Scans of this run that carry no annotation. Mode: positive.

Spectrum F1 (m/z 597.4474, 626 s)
122.0797[11]
136.0615[15]
159.0683[38]
172.0739[12]
175.0614[44]
260.1654[15]
264.2684[31]
265.2742[15]
268.1682[12]
270.1819[18]
286.1797[28]
288.1951[100]
289.1997[13]
292.2998[10]
317.2084[42]
319.2237[89]
320.2257[15]
343.2035[16]
395.2090[14]
549.3438[35]
595.4365[13]
597.4473[80]

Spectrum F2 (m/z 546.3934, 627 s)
260.1636[100]
261.1673[16]
268.1684[38]
269.1727[5]
284.1631[5]

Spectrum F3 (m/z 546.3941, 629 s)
260.1638[100]
261.1675[18]
266.1541[4]
268.1694[31]
284.1645[9]

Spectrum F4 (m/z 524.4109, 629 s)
184.0738[4]
197.0824[5]
240.1397[11]
240.1598[19]
241.1631[4]
242.1539[100]
243.1567[13]
258.1701[6]
260.1642[8]
266.1540[8]
268.1682[16]
269.1746[6]
270.1848[5]
370.2838[3]
506.4349[9]
522.4152[16]
522.5995[5]
524.4099[28]

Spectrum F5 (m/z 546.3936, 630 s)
197.0826[3]
260.1635[100]
261.1665[19]
266.1534[9]
268.1690[15]

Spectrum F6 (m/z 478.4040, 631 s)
95.0474[1]
97.1041[2]
120.0510[2]
123.0433[2]
144.0868[2]
146.0611[3]
160.0689[2]
201.1068[2]
228.1284[2]
240.0649[1]
244.1721[9]
246.1843[1]
256.1692[7]
257.1754[1]
272.9158[2]
279.2303[2]
352.2612[2]
359.1909[2]
393.1827[2]
421.2077[2]
476.3886[34]
478.4043[100]

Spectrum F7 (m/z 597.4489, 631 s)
105.0680[10]
123.0868[11]
126.0651[7]
136.0616[34]
137.0570[10]
145.0995[7]
264.2659[43]
265.2740[22]
268.1694[23]
279.2301[10]
282.2808[13]
283.2843[7]
286.1788[16]
288.1953[46]
289.1944[11]
317.2056[57]
319.2247[42]
343.2050[8]
577.5886[7]
595.4072[12]
595.4499[18]
597.4485[100]

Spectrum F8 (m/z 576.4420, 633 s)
139.1130[4]
163.1146[6]
183.0681[11]
185.0813[20]
186.0873[5]
195.1015[7]
200.1005[4]
231.1260[9]
261.1873[5]
268.1675[11]
284.1651[11]
286.1779[7]
294.1843[44]
295.1931[10]
296.2001[100]
297.1739[4]
297.2029[14]
298.2084[8]
302.1748[5]
322.2373[5]
475.8315[5]
576.4362[52]

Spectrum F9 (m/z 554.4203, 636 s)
167.1445[6]
186.0849[5]
187.1036[8]
214.1817[6]
260.1624[100]
261.1701[20]
262.1721[6]
268.1854[6]
268.2943[7]
269.1714[6]
272.1896[6]
286.2008[13]
300.2157[9]
338.3014[6]
339.3082[6]
354.3347[21]
355.3420[14]
396.2884[7]
412.2888[6]
552.3909[11]
552.4440[9]
554.4166[12]

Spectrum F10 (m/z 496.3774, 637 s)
242.1525[16]
260.1631[100]
261.1667[18]

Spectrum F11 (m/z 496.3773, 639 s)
232.1321[23]
233.1355[6]
242.1549[3]
260.1633[100]
261.1666[16]
286.1792[4]
494.4380[5]

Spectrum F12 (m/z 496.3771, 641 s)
232.1327[21]
233.1383[4]
260.1635[100]
261.1673[17]
494.4341[4]

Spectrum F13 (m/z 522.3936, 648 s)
258.1471[6]
260.1634[100]
261.1673[18]
286.1813[5]

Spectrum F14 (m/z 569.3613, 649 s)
260.1629[5]
264.2698[6]
265.2694[10]
286.1781[100]
287.1815[19]
289.2003[6]
304.1873[29]
305.1947[6]
567.4080[4]
567.4532[4]
569.3626[9]

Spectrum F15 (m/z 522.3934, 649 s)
177.0832[3]
184.0734[8]
240.1417[6]
242.1533[8]
258.1456[69]
259.1514[13]
260.1621[100]
261.1663[21]
268.1632[4]
286.1792[7]
287.1843[3]
520.2687[5]
520.4114[4]
522.3951[7]

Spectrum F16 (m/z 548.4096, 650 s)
159.0679[4]
174.0533[4]
260.1639[45]
261.1669[4]
268.1668[15]
286.1775[100]
287.1814[26]
288.1951[27]
289.2002[5]

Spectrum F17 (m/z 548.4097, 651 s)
138.0643[5]
153.0644[9]
159.0697[14]
172.0757[8]
183.0607[5]
191.1791[5]
198.0921[7]
258.1434[6]
260.1638[100]
261.1674[23]
268.1681[23]
269.1717[7]
280.1889[5]
284.1649[43]
286.1790[99]
287.1815[14]
288.1949[82]
289.1949[13]
293.1641[5]
313.1829[7]
415.3512[5]
548.4050[10]

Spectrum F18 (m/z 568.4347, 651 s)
252.2693[6]
260.1648[10]
264.2682[38]
265.2711[5]
271.1906[5]
272.1996[5]
274.1856[3]
282.2794[10]
283.2856[4]
284.1639[3]
285.1655[5]
286.1792[100]
287.1828[27]
288.1935[6]
299.3041[4]
300.3060[4]
304.1903[16]
305.1967[6]
311.3216[5]
548.5424[6]
566.4551[16]
568.4354[14]

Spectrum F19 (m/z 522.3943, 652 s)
149.0942[3]
159.0689[6]
160.0771[5]
162.0537[3]
183.0706[3]
240.1394[4]
242.1160[3]
258.1494[100]
259.1513[16]
260.1633[69]
261.1693[14]
263.1076[3]
268.1677[11]
269.1707[5]
270.1872[9]
284.1656[25]
285.1682[13]
286.1807[6]
520.2725[8]
520.4158[4]

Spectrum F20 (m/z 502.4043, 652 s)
81.0712[2]
91.0553[2]
123.0416[3]
134.0323[2]
145.1416[2]
149.1306[2]
157.1093[2]
201.1716[3]
209.0718[2]
237.1084[2]
237.1493[2]
244.1695[7]
245.1715[4]
262.1762[2]
264.2629[2]
364.2787[2]
365.2770[2]
394.3112[3]
405.2905[2]
447.2698[2]
500.3793[3]
502.4045[100]

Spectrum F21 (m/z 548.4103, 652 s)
79.0568[3]
159.0676[4]
160.0831[5]
162.0555[3]
184.0804[5]
196.0753[4]
260.1629[72]
261.1671[11]
267.1613[3]
268.1681[21]
270.1860[13]
284.1637[100]
285.1685[16]
286.1784[18]
288.1962[20]
289.2015[3]
327.2326[3]
546.4155[4]
548.4089[12]

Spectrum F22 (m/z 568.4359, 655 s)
105.0027[4]
107.0851[4]
109.1007[5]
252.2678[6]
260.1632[7]
264.2668[47]
265.2691[6]
272.2019[8]
273.2013[5]
282.2793[11]
283.2871[5]
286.1793[100]
287.1818[20]
288.1931[10]
304.1902[25]
313.1866[5]
326.1981[4]
424.3755[5]
525.8969[6]
566.4587[6]
566.5123[5]
568.4354[15]

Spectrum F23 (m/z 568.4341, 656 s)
260.1613[4]
264.2681[35]
265.2711[7]
272.2002[8]
282.2769[14]
283.2816[8]
286.1789[100]
287.1823[13]
288.1943[8]
302.1693[4]
304.1884[18]
305.1948[4]
566.4561[8]
568.4423[13]

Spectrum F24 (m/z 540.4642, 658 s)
86.0614[11]
186.1467[7]
198.1494[32]
200.1629[7]
244.1661[15]
258.1504[28]
260.1674[7]
268.3009[11]
270.1846[8]
272.1857[84]
273.1903[11]
282.2796[18]
283.2831[25]
286.1812[19]
287.1865[11]
304.1884[10]
324.3281[9]
354.3372[100]
355.3386[32]
508.4074[9]
538.4297[32]
540.4625[96]

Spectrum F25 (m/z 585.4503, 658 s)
123.0476[5]
125.0989[3]
220.0693[3]
291.1894[3]
299.9423[3]
304.1458[4]
305.2093[8]
306.2154[3]
331.2224[3]
331.2449[3]
355.9218[4]
523.9076[3]
525.8970[12]
526.8985[7]
529.8784[4]
543.9123[8]
550.4266[4]
551.4343[2]
583.4185[9]
583.4621[6]
583.5980[4]
585.4496[100]

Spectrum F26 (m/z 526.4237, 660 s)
197.0815[4]
242.1545[11]
243.1597[3]
268.1684[41]
269.1728[12]
270.1835[100]
271.1879[20]
288.1913[4]
526.4261[18]

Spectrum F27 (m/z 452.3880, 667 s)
93.0699[2]
97.1027[2]
125.0968[2]
159.0669[2]
162.0890[2]
242.1500[2]
244.1674[29]
245.1746[8]
250.1850[2]
260.1685[2]
267.1188[2]
305.1721[2]
337.1273[2]
420.3807[3]
450.2204[1]
450.3781[7]
450.4095[3]
452.3881[100]

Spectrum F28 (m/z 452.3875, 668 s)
69.0730[2]
110.0616[1]
122.0851[1]
127.0785[2]
172.0777[1]
187.0979[1]
209.0809[1]
244.1693[27]
245.1705[5]
246.7656[1]
253.0670[2]
257.1330[2]
258.1788[2]
265.2824[1]
270.1830[2]
283.1188[1]
311.3490[2]
313.3194[1]
329.1679[1]
418.4469[1]
450.3765[3]
452.3881[100]

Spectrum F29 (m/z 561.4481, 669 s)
135.1151[6]
216.1072[4]
219.1681[4]
281.2962[8]
282.1844[5]
282.2789[8]
299.3055[6]
300.1991[6]
303.1940[5]
309.3333[4]
310.3218[5]
327.3356[8]
349.1893[6]
357.1918[4]
389.2375[4]
519.2643[7]
520.2712[5]
528.5359[5]
559.3188[4]
559.3765[10]
559.5254[15]
561.4490[100]

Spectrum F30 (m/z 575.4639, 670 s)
69.0732[2]
172.0726[2]
181.0471[2]
183.0673[5]
196.0767[5]
223.1339[2]
267.1518[2]
268.1682[3]
270.1835[2]
288.2009[2]
294.1844[39]
295.1889[6]
296.0497[2]
296.2003[11]
298.2150[7]
312.1999[3]
319.2270[6]
320.2299[2]
322.2386[2]
329.1547[2]
573.4500[5]
575.4637[100]

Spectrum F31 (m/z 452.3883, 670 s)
69.0731[5]
83.0865[3]
123.0395[3]
124.0863[3]
137.0948[3]
160.0673[3]
173.0812[7]
193.0818[5]
216.1412[10]
237.1494[3]
244.1681[25]
245.1740[6]
272.2023[7]
289.2764[3]
291.1619[3]
292.2725[3]
307.1496[3]
335.2219[4]
388.3654[3]
421.3760[3]
450.3776[9]
452.3875[100]

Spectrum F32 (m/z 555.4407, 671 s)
162.0540[10]
185.0811[10]
209.0773[10]
228.1943[13]
260.1650[57]
262.1705[11]
264.2659[14]
270.1825[14]
272.1648[16]
279.2316[13]
280.2370[17]
288.1961[63]
296.2097[18]
297.2019[12]
300.2177[11]
301.2118[100]
302.2145[18]
313.1826[16]
314.1850[9]
340.3170[11]
553.3619[8]
555.4432[14]

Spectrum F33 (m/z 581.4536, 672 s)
297.2044[3]
301.2126[100]
302.2167[20]
581.4541[18]

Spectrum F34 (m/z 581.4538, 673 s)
288.1967[6]
296.2000[6]
297.2032[6]
301.2132[100]
302.2167[20]
581.4536[13]

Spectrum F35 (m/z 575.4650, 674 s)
105.0721[2]
147.1167[3]
160.0674[2]
179.1457[2]
185.0829[6]
197.0794[2]
219.1330[2]
279.2411[3]
292.1717[2]
294.1865[29]
295.1892[9]
296.2001[67]
296.2802[2]
297.2028[12]
312.1966[5]
314.2073[3]
319.2231[27]
320.2311[4]
575.4645[100]

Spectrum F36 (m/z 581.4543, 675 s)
296.1996[4]
297.2010[4]
301.2129[100]
302.2170[24]
581.4514[16]

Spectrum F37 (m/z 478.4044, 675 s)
146.0591[1]
159.0687[1]
242.1550[2]
244.1683[15]
245.1719[2]
476.3893[5]
478.4033[100]

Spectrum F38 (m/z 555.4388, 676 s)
85.0698[5]
197.0771[5]
260.1659[29]
269.1785[7]
270.1773[7]
273.1818[47]
274.1874[9]
286.1776[6]
288.1941[100]
289.2011[17]
296.2034[7]
297.2085[9]
298.2166[5]
299.2013[6]
301.2155[17]
302.2187[6]
313.1787[6]
316.2260[10]
325.1619[5]
354.3345[16]
553.4410[13]
555.4380[18]

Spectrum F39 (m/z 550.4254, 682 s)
174.0526[3]
260.1656[5]
268.1688[11]
269.1730[5]
270.1832[27]
271.1875[3]
286.1785[100]
287.1819[21]
288.1931[26]
289.1967[8]
313.1824[3]
550.4240[10]

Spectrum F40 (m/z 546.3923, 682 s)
95.0899[5]
127.0834[3]
145.1012[5]
159.0661[5]
162.0571[13]
173.0770[3]
174.0570[4]
181.0482[28]
194.0556[5]
228.1930[7]
260.1629[4]
260.2490[4]
266.1573[5]
268.1678[15]
271.1159[4]
277.1816[4]
281.2456[4]
284.1682[4]
286.1788[100]
287.1828[4]
288.1939[45]
462.3361[3]

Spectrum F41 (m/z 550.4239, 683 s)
260.1618[5]
266.1531[3]
268.1691[20]
270.1854[14]
271.1871[3]
286.1791[65]
287.1844[14]
288.1946[100]
289.1981[24]
290.2026[3]
550.4205[6]

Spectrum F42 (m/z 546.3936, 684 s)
181.0501[11]
260.1616[4]
268.1704[10]
286.1764[22]
286.2074[4]
288.1952[100]

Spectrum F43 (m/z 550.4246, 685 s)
260.1638[10]
268.1682[10]
270.1844[13]
286.1787[22]
287.1834[4]
288.1945[100]
289.1973[21]

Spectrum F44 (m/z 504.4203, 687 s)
98.0576[2]
101.0703[3]
108.0788[2]
123.0451[2]
123.0976[2]
147.9870[3]
159.0651[4]
177.0888[2]
211.1300[2]
228.1389[3]
236.1006[2]
238.7620[3]
241.1712[2]
268.1689[4]
270.1839[19]
271.1881[7]
272.2007[8]
291.1486[2]
401.3503[2]
490.3550[2]
502.4071[10]
504.4194[100]

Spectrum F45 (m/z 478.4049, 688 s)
67.0530[1]
71.0857[1]
81.0747[2]
95.0863[1]
228.1952[4]
242.1512[3]
244.1703[27]
244.2012[1]
245.1727[4]
252.2698[1]
256.1682[1]
270.1859[1]
271.1843[1]
338.3068[2]
478.4036[100]

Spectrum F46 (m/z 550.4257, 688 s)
260.1635[7]
268.1714[7]
270.1843[16]
271.1908[5]
286.1799[36]
287.1825[7]
288.1950[100]
289.1994[20]
550.4241[5]

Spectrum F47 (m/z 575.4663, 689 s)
109.1029[5]
181.0473[5]
294.1925[5]
296.2022[4]
312.2026[6]
336.2988[6]
469.3007[4]
573.3549[6]
575.4651[100]

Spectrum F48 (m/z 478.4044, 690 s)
83.0102[4]
154.1571[4]
173.0807[4]
185.0810[3]
228.1929[11]
243.1607[4]
243.7969[4]
244.1690[25]
245.1725[6]
265.2717[4]
270.1863[3]
291.1510[4]
338.3103[8]
478.4010[100]

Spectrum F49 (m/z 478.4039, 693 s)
179.0669[7]
184.0678[4]
209.1266[3]
211.1280[3]
242.1552[11]
244.1707[17]
247.0947[3]
264.2758[3]
267.1166[4]
270.1870[3]
271.2001[3]
296.9231[3]
333.1995[3]
369.2229[3]
381.3061[3]
387.1941[4]
417.3077[4]
459.3567[3]
476.3941[10]
478.4051[100]

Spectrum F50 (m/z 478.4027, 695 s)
154.1005[8]
235.1290[5]
242.1516[15]
243.1567[9]
244.1690[27]
270.1866[5]
321.1564[8]
359.2235[6]
417.3037[5]
476.3335[6]
478.4027[100]

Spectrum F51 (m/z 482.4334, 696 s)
93.0683[4]
113.1080[3]
123.0394[3]
160.0764[3]
169.1757[4]
177.0893[4]
181.0846[3]
198.1897[3]
209.0757[4]
244.1696[13]
245.1665[5]
254.1069[3]
270.1831[5]
272.2039[6]
278.1469[3]
367.1617[3]
434.8040[3]
480.4128[8]
480.5538[3]
482.4336[100]

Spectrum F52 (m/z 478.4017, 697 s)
81.0709[5]
159.0663[6]
172.0711[6]
184.0711[5]
242.1539[14]
244.1693[11]
269.1728[5]
270.1832[11]
277.1398[6]
339.3030[5]
380.2995[5]
409.2153[6]
419.2767[6]
476.3905[12]
478.4031[100]

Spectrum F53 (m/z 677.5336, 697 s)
164.1518[6]
237.1121[5]
245.2336[7]
311.1430[7]
311.1959[9]
368.2093[6]
446.3233[5]
675.4254[5]
677.5292[100]

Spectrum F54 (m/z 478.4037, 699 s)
81.0723[1]
123.1166[1]
173.0868[1]
186.0912[2]
219.1328[1]
242.1566[2]
244.1704[3]
245.1726[1]
261.0780[1]
268.0894[1]
269.1704[1]
270.1869[4]
282.1815[1]
284.2054[2]
296.2119[2]
296.9579[1]
332.2592[1]
356.9293[1]
379.2541[1]
394.3067[1]
476.3858[4]
478.4029[100]

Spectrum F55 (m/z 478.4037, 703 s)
123.0816[1]
137.0524[1]
170.9725[1]
172.0756[1]
186.0893[2]
235.1291[1]
242.1589[2]
243.1590[1]
244.1689[4]
261.1752[1]
268.1736[1]
269.1380[1]
270.0084[1]
270.1837[2]
271.1946[1]
284.2052[1]
293.1318[1]
298.2160[1]
340.3203[1]
354.2848[1]
476.3897[2]
478.4028[100]

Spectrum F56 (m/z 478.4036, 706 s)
93.0699[2]
104.0725[3]
123.0415[2]
153.0511[2]
181.0830[2]
207.1024[2]
209.0762[2]
235.0956[2]
242.0936[2]
242.1561[6]
243.1568[3]
244.1664[12]
245.1738[2]
250.1822[2]
269.1371[2]
270.1816[3]
312.1586[2]
371.1942[2]
383.2137[2]
425.2625[2]
476.3947[5]
478.4028[100]

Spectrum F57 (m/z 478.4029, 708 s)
131.0052[2]
136.0771[2]
146.0302[3]
187.0955[2]
191.0615[2]
209.0779[2]
228.1921[2]
240.1377[2]
242.1557[5]
243.1235[2]
244.1672[10]
257.1828[2]
270.1886[2]
313.1518[2]
313.2330[2]
314.9261[3]
361.2284[2]
390.2657[2]
420.2769[3]
476.3865[7]
476.4498[2]
478.4026[100]

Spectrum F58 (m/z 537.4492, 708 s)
135.1149[6]
137.0669[8]
165.1072[6]
176.2056[6]
181.0814[6]
183.0606[6]
223.1502[7]
248.1665[8]
258.1402[9]
260.1616[16]
264.2682[22]
272.1696[10]
274.1788[71]
275.1819[10]
282.1892[6]
283.2803[7]
288.1945[13]
291.1213[6]
351.1711[8]
449.3289[7]
477.2840[8]
537.4478[100]

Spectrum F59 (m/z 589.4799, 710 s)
123.0413[2]
127.0745[2]
159.0663[3]
165.1091[2]
229.1035[2]
253.1011[4]
278.2253[2]
331.2240[9]
331.9405[2]
332.2219[2]
334.2100[3]
355.9292[3]
369.2337[2]
415.2019[2]
419.1964[2]
529.8880[4]
548.9052[2]
586.7937[2]
587.4081[3]
587.4698[17]
587.5634[4]
589.4764[100]

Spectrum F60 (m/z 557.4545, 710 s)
145.0236[3]
149.1246[3]
242.1484[4]
261.1646[3]
270.1818[6]
301.2124[100]
302.2151[29]
303.2182[6]
313.1711[5]
416.3033[3]
511.4471[3]
543.4800[4]
557.4524[25]

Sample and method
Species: Pseudomonas aeruginosa
Instrument: impact
Strain: PAO1
Time: 72 h
Porcine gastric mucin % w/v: 0.5
Medium: Soothill artificial sputum medium
Setting: static 24-well plate, 37 C
Dataset: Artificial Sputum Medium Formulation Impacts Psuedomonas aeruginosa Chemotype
